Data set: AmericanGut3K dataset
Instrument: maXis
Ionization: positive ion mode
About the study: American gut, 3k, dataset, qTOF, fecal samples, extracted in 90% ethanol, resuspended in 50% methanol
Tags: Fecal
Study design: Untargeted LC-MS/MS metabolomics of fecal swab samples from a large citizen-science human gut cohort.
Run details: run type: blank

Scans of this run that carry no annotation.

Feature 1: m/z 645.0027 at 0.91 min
moz:327.862 | ab:38; moz:357.801 | ab:38; moz:358.788 | ab:100; moz:416.280 | ab:38; moz:502.730 | ab:70; moz:565.719 | ab:46; moz:580.044 | ab:40; moz:613.774 | ab:58; moz:624.116 | ab:32; moz:641.500 | ab:54

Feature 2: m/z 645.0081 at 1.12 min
moz:167.015 | ab:35; moz:424.967 | ab:38; moz:442.128 | ab:47; moz:478.755 | ab:60; moz:482.179 | ab:100; moz:499.796 | ab:56; moz:543.710 | ab:42; moz:552.615 | ab:42; moz:562.846 | ab:35

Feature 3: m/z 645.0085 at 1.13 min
moz:116.003 | ab:56; moz:269.930 | ab:77; moz:279.851 | ab:53; moz:357.838 | ab:58; moz:438.971 | ab:74; moz:440.776 | ab:65; moz:492.146 | ab:49; moz:499.852 | ab:51; moz:552.762 | ab:51; moz:558.114 | ab:51; moz:560.841 | ab:79; moz:581.428 | ab:53; moz:586.037 | ab:49; moz:588.606 | ab:49; moz:591.671 | ab:60; moz:603.022 | ab:81; moz:622.333 | ab:53; moz:645.014 | ab:100

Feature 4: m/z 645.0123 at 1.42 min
moz:252.964 | ab:68; moz:300.918 | ab:32; moz:390.747 | ab:38; moz:402.798 | ab:56; moz:418.975 | ab:34; moz:463.458 | ab:62; moz:537.724 | ab:66; moz:566.836 | ab:68; moz:570.810 | ab:44; moz:571.161 | ab:72; moz:597.701 | ab:34; moz:615.406 | ab:34; moz:622.032 | ab:38; moz:645.004 | ab:100

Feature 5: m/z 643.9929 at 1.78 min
moz:278.832 | ab:53; moz:300.820 | ab:42; moz:330.930 | ab:37; moz:395.897 | ab:47; moz:399.142 | ab:52; moz:469.853 | ab:43; moz:482.991 | ab:37; moz:536.704 | ab:38; moz:561.341 | ab:38; moz:570.805 | ab:63; moz:583.015 | ab:55; moz:584.701 | ab:35; moz:595.773 | ab:37; moz:602.021 | ab:100; moz:605.848 | ab:35; moz:636.744 | ab:65; moz:641.006 | ab:38; moz:641.510 | ab:35

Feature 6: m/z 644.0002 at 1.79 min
moz:149.021 | ab:61; moz:154.930 | ab:64; moz:309.946 | ab:48; moz:317.945 | ab:59; moz:329.043 | ab:52; moz:342.981 | ab:100; moz:350.890 | ab:50; moz:354.368 | ab:66; moz:357.834 | ab:55; moz:445.807 | ab:84; moz:490.888 | ab:55; moz:551.939 | ab:68; moz:582.022 | ab:48; moz:585.099 | ab:52; moz:590.071 | ab:50; moz:595.851 | ab:59; moz:618.958 | ab:55; moz:640.991 | ab:95

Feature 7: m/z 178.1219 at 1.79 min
moz:91.053 | ab:16; moz:119.051 | ab:11; moz:120.051 | ab:5; moz:126.932 | ab:7; moz:153.984 | ab:8; moz:178.120 | ab:100

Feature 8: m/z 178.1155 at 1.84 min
moz:91.055 | ab:64; moz:119.049 | ab:100; moz:131.000 | ab:32; moz:132.061 | ab:13; moz:135.923 | ab:18; moz:139.184 | ab:22; moz:145.942 | ab:19; moz:149.010 | ab:18; moz:155.985 | ab:21; moz:158.957 | ab:22; moz:172.959 | ab:22

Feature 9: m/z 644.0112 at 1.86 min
moz:158.997 | ab:8; moz:165.962 | ab:7; moz:309.943 | ab:7; moz:347.346 | ab:8; moz:371.926 | ab:8; moz:465.701 | ab:7; moz:484.977 | ab:7; moz:490.897 | ab:6; moz:521.999 | ab:7; moz:523.172 | ab:6; moz:528.946 | ab:8; moz:593.491 | ab:9; moz:602.019 | ab:8; moz:602.051 | ab:10; moz:606.195 | ab:12; moz:640.950 | ab:7; moz:641.021 | ab:6; moz:644.009 | ab:100

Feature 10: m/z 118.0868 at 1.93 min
moz:118.086 | ab:100

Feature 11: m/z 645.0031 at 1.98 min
moz:80.946 | ab:16; moz:155.054 | ab:35; moz:302.803 | ab:28; moz:326.917 | ab:16; moz:371.294 | ab:21; moz:418.711 | ab:31; moz:426.997 | ab:24; moz:510.794 | ab:14; moz:516.991 | ab:19; moz:534.662 | ab:17; moz:542.258 | ab:23; moz:575.890 | ab:22; moz:606.968 | ab:40; moz:610.831 | ab:22; moz:622.038 | ab:27; moz:640.804 | ab:14; moz:643.005 | ab:15; moz:645.011 | ab:100

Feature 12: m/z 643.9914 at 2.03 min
moz:132.982 | ab:43; moz:303.232 | ab:41; moz:339.211 | ab:63; moz:428.962 | ab:36; moz:463.257 | ab:57; moz:497.359 | ab:87; moz:498.018 | ab:38; moz:537.001 | ab:45; moz:563.698 | ab:48; moz:577.950 | ab:38; moz:582.036 | ab:39; moz:582.992 | ab:38; moz:602.042 | ab:91; moz:606.946 | ab:38; moz:614.829 | ab:50; moz:635.706 | ab:46; moz:641.014 | ab:68; moz:641.549 | ab:100

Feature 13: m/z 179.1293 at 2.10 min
moz:91.053 | ab:29; moz:95.974 | ab:20; moz:119.049 | ab:68; moz:120.052 | ab:26; moz:134.953 | ab:19; moz:147.026 | ab:20; moz:154.946 | ab:36; moz:168.982 | ab:20; moz:172.950 | ab:25; moz:179.127 | ab:100

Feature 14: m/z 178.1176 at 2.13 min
moz:118.049 | ab:41; moz:119.048 | ab:100; moz:132.004 | ab:28; moz:135.925 | ab:19; moz:146.960 | ab:21

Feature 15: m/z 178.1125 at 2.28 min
moz:91.052 | ab:71; moz:119.048 | ab:100; moz:120.054 | ab:88; moz:150.013 | ab:55; moz:156.975 | ab:71; moz:158.985 | ab:55

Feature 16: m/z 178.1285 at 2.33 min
moz:84.958 | ab:35; moz:89.059 | ab:27; moz:91.056 | ab:77; moz:102.946 | ab:22; moz:118.923 | ab:31; moz:119.047 | ab:100; moz:130.999 | ab:22; moz:146.948 | ab:46

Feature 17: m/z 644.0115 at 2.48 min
moz:195.126 | ab:7; moz:220.912 | ab:6; moz:269.926 | ab:8; moz:341.957 | ab:6; moz:383.962 | ab:12; moz:500.895 | ab:8; moz:519.091 | ab:8; moz:520.299 | ab:12; moz:542.827 | ab:12; moz:544.032 | ab:9; moz:563.970 | ab:7; moz:582.020 | ab:7; moz:592.432 | ab:7; moz:600.132 | ab:7; moz:602.001 | ab:9; moz:641.000 | ab:26; moz:641.046 | ab:10; moz:644.009 | ab:100

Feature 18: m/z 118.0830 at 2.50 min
moz:117.068 | ab:12; moz:117.963 | ab:12; moz:118.086 | ab:100

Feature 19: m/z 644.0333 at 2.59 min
moz:186.958 | ab:55; moz:243.998 | ab:51; moz:363.785 | ab:53; moz:394.015 | ab:51; moz:424.822 | ab:60; moz:441.928 | ab:66; moz:465.750 | ab:72; moz:497.796 | ab:81; moz:504.964 | ab:79; moz:542.491 | ab:68; moz:567.947 | ab:100; moz:596.830 | ab:55; moz:602.023 | ab:92; moz:618.413 | ab:57; moz:620.453 | ab:55; moz:624.782 | ab:64; moz:638.776 | ab:57; moz:641.117 | ab:53

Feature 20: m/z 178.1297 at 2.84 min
moz:91.052 | ab:36; moz:92.053 | ab:28; moz:114.970 | ab:30; moz:119.049 | ab:100; moz:135.927 | ab:19; moz:151.074 | ab:15; moz:154.938 | ab:22

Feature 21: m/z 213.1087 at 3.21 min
moz:84.956 | ab:8; moz:119.076 | ab:7; moz:127.076 | ab:10; moz:131.929 | ab:23; moz:140.969 | ab:6; moz:154.932 | ab:11; moz:159.932 | ab:6; moz:166.905 | ab:6; moz:185.923 | ab:5; moz:203.934 | ab:8; moz:213.109 | ab:100

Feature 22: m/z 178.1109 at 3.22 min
moz:81.070 | ab:67; moz:101.079 | ab:36; moz:104.057 | ab:71; moz:119.044 | ab:100; moz:120.047 | ab:44; moz:121.062 | ab:42; moz:128.950 | ab:49; moz:130.996 | ab:64; moz:136.957 | ab:51; moz:152.022 | ab:47

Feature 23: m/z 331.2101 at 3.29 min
moz:96.054 | ab:9; moz:149.056 | ab:10; moz:153.060 | ab:11; moz:183.027 | ab:9; moz:193.922 | ab:9; moz:195.096 | ab:8; moz:228.131 | ab:6; moz:233.120 | ab:7; moz:241.048 | ab:6; moz:271.077 | ab:10; moz:273.160 | ab:8; moz:288.020 | ab:7; moz:307.250 | ab:9; moz:309.043 | ab:13; moz:311.199 | ab:10; moz:317.724 | ab:11; moz:329.196 | ab:16; moz:331.209 | ab:100

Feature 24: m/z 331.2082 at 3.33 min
moz:162.991 | ab:2; moz:192.890 | ab:2; moz:193.119 | ab:2; moz:207.113 | ab:2; moz:217.155 | ab:2; moz:225.940 | ab:2; moz:231.848 | ab:2; moz:255.054 | ab:2; moz:259.078 | ab:2; moz:277.857 | ab:2; moz:283.254 | ab:3; moz:294.213 | ab:2; moz:311.037 | ab:2; moz:313.908 | ab:2; moz:328.928 | ab:2; moz:329.018 | ab:2; moz:329.195 | ab:15; moz:331.207 | ab:100

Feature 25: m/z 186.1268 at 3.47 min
moz:117.930 | ab:9; moz:127.092 | ab:33; moz:129.088 | ab:7; moz:135.085 | ab:8; moz:143.931 | ab:9; moz:145.102 | ab:28; moz:145.932 | ab:7; moz:149.057 | ab:9; moz:159.010 | ab:11; moz:161.096 | ab:14; moz:161.966 | ab:6; moz:163.063 | ab:11; moz:163.115 | ab:100; moz:164.057 | ab:10; moz:174.818 | ab:9; moz:180.078 | ab:8; moz:181.125 | ab:25; moz:181.950 | ab:7

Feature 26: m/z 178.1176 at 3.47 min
moz:91.055 | ab:54; moz:119.054 | ab:100; moz:120.053 | ab:38; moz:140.998 | ab:60; moz:144.972 | ab:42; moz:149.008 | ab:48; moz:159.011 | ab:79; moz:160.107 | ab:56

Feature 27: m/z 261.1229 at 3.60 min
moz:126.994 | ab:100; moz:130.064 | ab:38; moz:154.930 | ab:67; moz:166.915 | ab:71; moz:176.043 | ab:52; moz:194.946 | ab:69; moz:245.022 | ab:64

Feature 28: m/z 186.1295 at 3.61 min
moz:75.022 | ab:7; moz:91.053 | ab:7; moz:93.037 | ab:6; moz:103.058 | ab:6; moz:117.978 | ab:6; moz:127.095 | ab:7; moz:128.947 | ab:14; moz:130.992 | ab:6; moz:141.958 | ab:6; moz:143.957 | ab:6; moz:144.981 | ab:8; moz:145.108 | ab:12; moz:145.932 | ab:8; moz:146.112 | ab:6; moz:147.098 | ab:6; moz:157.991 | ab:7; moz:163.001 | ab:11; moz:163.114 | ab:100

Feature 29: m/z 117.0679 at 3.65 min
moz:91.051 | ab:15; moz:94.940 | ab:31; moz:115.036 | ab:12; moz:117.069 | ab:100

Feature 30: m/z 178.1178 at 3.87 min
moz:91.052 | ab:19; moz:100.982 | ab:29; moz:117.065 | ab:13; moz:119.047 | ab:100; moz:158.961 | ab:15; moz:159.006 | ab:22; moz:172.064 | ab:22
